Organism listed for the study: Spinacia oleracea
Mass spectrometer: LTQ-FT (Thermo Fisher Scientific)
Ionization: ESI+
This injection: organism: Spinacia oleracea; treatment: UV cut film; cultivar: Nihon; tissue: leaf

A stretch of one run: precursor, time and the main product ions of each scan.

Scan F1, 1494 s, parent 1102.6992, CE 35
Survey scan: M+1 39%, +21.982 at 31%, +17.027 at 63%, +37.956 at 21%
[339.1625 0.11] | [372.1585 0.06] | [485.2610 0.16] | [486.3339 0.20] | [487.1769 0.08] | [504.2807 0.08] | [599.2682 0.05] | [607.2757 0.10] | [633.3872 0.05] | [647.2072 0.23] | [648.2542 0.25] | [665.2572 0.86] | [666.2952 1.00] | [835.2173 0.06] | [874.5081 0.05] | [875.4623 0.05] | [892.2776 0.11] | [893.1844 0.09] | [971.4701 0.09] | [989.2590 0.08] | [1044.4453 0.22] | [1084.5527 0.42]

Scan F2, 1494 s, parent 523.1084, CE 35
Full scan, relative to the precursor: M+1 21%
[347.0893 1.00]

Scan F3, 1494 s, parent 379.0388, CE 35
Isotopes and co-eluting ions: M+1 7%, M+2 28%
[309.9813 1.00] | [310.9451 0.78]

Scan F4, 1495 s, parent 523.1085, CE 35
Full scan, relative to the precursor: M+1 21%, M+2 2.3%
[347.0933 1.00]

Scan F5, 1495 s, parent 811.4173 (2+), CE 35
[665.7991 0.15] | [666.5208 0.16] | [680.0864 0.72] | [680.9891 0.13] | [722.2808 0.09] | [723.1287 0.13] | [727.6367 0.08] | [728.5818 0.03] | [736.5368 1.00] | [737.3603 0.18] | [788.0365 0.16] | [788.8553 0.04] | [792.9468 0.09] | [793.9586 0.05] | [994.3317 0.05] | [1065.3730 0.09] | [1066.4264 0.07] | [1164.4474 0.21] | [1165.4347 0.14] | [1166.4015 0.06] | [1221.5078 0.11] | [1222.4816 0.09]

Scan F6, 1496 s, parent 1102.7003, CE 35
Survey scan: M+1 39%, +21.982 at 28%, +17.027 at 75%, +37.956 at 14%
[339.2269 0.08] | [340.2661 0.04] | [358.3269 0.04] | [391.0759 0.05] | [485.2320 0.17] | [486.2346 0.25] | [487.1700 0.09] | [607.2059 0.10] | [608.3090 0.09] | [632.1520 0.04] | [647.3529 0.21] | [648.3469 0.33] | [665.2227 0.60] | [666.3447 1.00] | [746.2571 0.08] | [892.5286 0.13] | [971.4781 0.08] | [989.4027 0.04] | [1043.6914 0.05] | [1044.4796 0.29] | [1079.4277 0.04] | [1084.5403 0.36]

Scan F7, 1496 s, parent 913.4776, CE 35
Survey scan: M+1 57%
[459.5078 0.19] | [504.1017 0.19] | [603.4973 0.43] | [605.1783 0.12] | [606.8126 0.39] | [665.0975 0.18] | [667.8920 0.81] | [669.8519 0.21] | [733.3919 0.21] | [746.3511 1.00] | [751.2330 0.25] | [783.7304 0.59] | [799.3164 0.32] | [845.4230 0.59] | [875.8448 0.10] | [895.0933 0.96]

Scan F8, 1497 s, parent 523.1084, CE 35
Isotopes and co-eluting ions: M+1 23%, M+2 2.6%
[347.0532 1.00]

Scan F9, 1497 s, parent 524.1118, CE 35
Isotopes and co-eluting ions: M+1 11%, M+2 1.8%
[347.1522 1.00] | [348.0999 0.64]

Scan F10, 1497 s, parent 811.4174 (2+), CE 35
[308.2516 0.05] | [666.0776 0.32] | [666.9269 0.07] | [680.0402 1.00] | [680.9453 0.15] | [722.3686 0.17] | [723.0529 0.17] | [727.5961 0.08] | [736.2279 0.77] | [736.9919 0.96] | [787.8288 0.09] | [788.4556 0.17] | [793.1384 0.12] | [994.3497 0.08] | [995.3939 0.04] | [1065.3311 0.13] | [1066.3500 0.09] | [1164.4524 0.30] | [1165.4785 0.19] | [1166.4128 0.06] | [1221.4669 0.12] | [1222.4899 0.13]

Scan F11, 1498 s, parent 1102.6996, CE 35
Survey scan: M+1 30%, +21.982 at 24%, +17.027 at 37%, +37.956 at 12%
[339.3029 0.08] | [340.0858 0.09] | [391.1304 0.08] | [485.2223 0.19] | [486.2817 0.31] | [487.2778 0.07] | [504.2249 0.10] | [505.2277 0.08] | [607.2246 0.10] | [608.2972 0.08] | [637.3257 0.06] | [647.2908 0.21] | [648.4200 0.23] | [665.2302 0.74] | [666.3612 1.00] | [874.5808 0.05] | [892.1613 0.10] | [893.1495 0.12] | [989.5034 0.05] | [1044.2256 0.22] | [1074.4384 0.06] | [1084.4646 0.56]

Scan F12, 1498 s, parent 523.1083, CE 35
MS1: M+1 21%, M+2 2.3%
[347.0481 1.00]

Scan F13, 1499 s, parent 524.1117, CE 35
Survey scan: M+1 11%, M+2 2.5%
[347.0695 1.00] | [348.0760 0.86]

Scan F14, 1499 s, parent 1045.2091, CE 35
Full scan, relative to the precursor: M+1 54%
[622.1671 1.00]

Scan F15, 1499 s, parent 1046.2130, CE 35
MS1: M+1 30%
[351.9088 0.10] | [695.3093 0.39] | [754.3555 0.18] | [854.5540 0.53] | [861.6836 0.82] | [929.2454 0.09] | [956.8237 0.62] | [1009.1965 1.00]

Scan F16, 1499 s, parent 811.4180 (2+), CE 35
[666.0604 0.21] | [666.9731 0.05] | [680.0685 0.67] | [680.9767 0.10] | [722.6768 0.15] | [723.5667 0.04] | [727.6716 0.04] | [736.6154 1.00] | [737.4329 0.17] | [787.7267 0.06] | [788.4808 0.11] | [793.0671 0.05] | [794.0519 0.05] | [994.3865 0.06] | [995.4687 0.04] | [1065.3927 0.08] | [1066.4119 0.07] | [1164.4067 0.15] | [1165.4474 0.14] | [1166.4629 0.05] | [1221.4828 0.09] | [1222.5011 0.08]

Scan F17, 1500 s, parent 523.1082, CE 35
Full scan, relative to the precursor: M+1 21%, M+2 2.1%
[347.0957 1.00]

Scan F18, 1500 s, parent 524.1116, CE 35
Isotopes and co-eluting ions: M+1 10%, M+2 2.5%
[347.0963 1.00] | [348.0890 0.89]

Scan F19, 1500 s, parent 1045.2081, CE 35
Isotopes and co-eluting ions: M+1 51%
[485.4350 1.00] | [570.7483 0.92] | [917.3942 0.78]

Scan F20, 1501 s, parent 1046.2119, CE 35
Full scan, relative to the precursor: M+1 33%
[325.9046 0.22] | [565.1482 1.00] | [995.7864 0.37] | [1018.5115 0.56]

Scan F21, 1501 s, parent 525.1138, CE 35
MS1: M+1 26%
[347.1823 0.70] | [348.0839 1.00] | [349.0756 0.77]

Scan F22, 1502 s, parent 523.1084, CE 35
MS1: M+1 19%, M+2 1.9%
[347.0657 1.00]

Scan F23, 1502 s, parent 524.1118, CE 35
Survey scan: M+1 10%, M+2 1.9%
[347.1036 1.00] | [348.0768 0.87]

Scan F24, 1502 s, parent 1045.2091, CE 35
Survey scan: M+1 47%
[961.8296 1.00]

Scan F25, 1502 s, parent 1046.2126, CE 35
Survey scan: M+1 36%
[427.1905 0.15] | [523.2463 0.17] | [584.8378 0.42] | [897.9446 1.00] | [940.8203 0.25]

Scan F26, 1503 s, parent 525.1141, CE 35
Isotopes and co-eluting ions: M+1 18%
[347.0693 0.48] | [348.0759 0.49] | [349.0587 1.00]

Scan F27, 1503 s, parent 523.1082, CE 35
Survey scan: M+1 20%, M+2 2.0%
[347.0372 1.00]

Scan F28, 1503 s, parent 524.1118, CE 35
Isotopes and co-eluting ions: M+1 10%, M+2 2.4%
[347.1431 1.00] | [348.1007 0.93]

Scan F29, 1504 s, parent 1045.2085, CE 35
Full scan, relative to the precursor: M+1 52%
[767.1821 1.00] | [797.4156 0.47] | [1017.5002 0.51]

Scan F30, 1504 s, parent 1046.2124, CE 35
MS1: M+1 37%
[680.5144 0.74] | [685.5017 1.00] | [843.2216 0.56] | [889.2853 0.29] | [940.3097 0.65]
